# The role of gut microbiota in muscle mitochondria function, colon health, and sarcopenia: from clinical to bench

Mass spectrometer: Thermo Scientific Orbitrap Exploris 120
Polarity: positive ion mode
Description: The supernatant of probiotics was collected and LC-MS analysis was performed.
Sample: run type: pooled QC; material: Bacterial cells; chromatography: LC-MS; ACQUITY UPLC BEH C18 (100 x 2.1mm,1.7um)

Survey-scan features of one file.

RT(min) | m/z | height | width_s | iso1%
1.38 | 177.0 | 1.5e6 | 22 | -
1.38 | 283.0 | 6.5e5 | 8 | -
1.39 | 467.8 | 3.7e6 | 15 | -
1.39 | 916.6 | 2.0e6 | 11 | 56
1.39 | 293.2 | 2.0e6 | 7 | 17
1.39 | 223.1 | 5.2e5 | 4 | -
1.39 | 980.1 | 5.2e5 | 4 | -
1.39 | 961.1 | 4.9e5 | 4 | -
1.40 | 194.1 | 1.5e6 | 9 | -
1.40 | 332.1 | 1.5e6 | 3 | -
1.40 | 370.2 | 5.8e5 | 3 | -
1.41 | 185.1 | 5.5e6 | 4 | -
1.42 | 151.1 | 5.3e6 | 7 | -
1.42 | 315.1 | 1.5e6 | 5 | -
1.42 | 490.3 | 5.8e5 | 7 | -
1.43 | 249.1 | 2.9e6 | 5 | -
1.43 | 674.1 | 5.8e5 | 6 | -
1.44 | 243.1 | 6.5e6 | 4 | 14
1.44 | 981.6 | 4.7e6 | 9 | -
1.44 | 1000.6 | 2.5e6 | 9 | 49
1.44 | 468.3 | 1.3e6 | 15 | -
1.44 | 422.3 | 9.7e5 | 8 | -
1.44 | 988.6 | 8.4e5 | 20 | -
1.44 | 989.1 | 8.2e5 | 9 | 85
1.44 | 1028.6 | 7.6e5 | 5 | -
1.44 | 195.1 | 6.6e5 | 7 | -
1.44 | 221.1 | 6.1e5 | 11 | -
1.44 | 241.1 | 5.6e5 | 3 | -
1.46 | 295.1 | 2.5e6 | 5 | -
1.46 | 1047.2 | 2.1e6 | 11 | 45
1.46 | 1069.2 | 1.1e6 | 5 | -
1.46 | 918.6 | 5.7e5 | 15 | -
1.46 | 659.1 | 5.6e5 | 5 | -
1.46 | 962.1 | 5.4e5 | 9 | -
1.46 | 951.6 | 5.3e5 | 7 | -
1.47 | 824.5 | 4.7e6 | 11 | 38
1.47 | 1025.2 | 3.9e6 | 9 | 32
1.47 | 979.6 | 1.1e6 | 8 | -
1.47 | 958.1 | 1.0e6 | 3 | -
1.47 | 553.3 | 9.9e5 | 7 | -
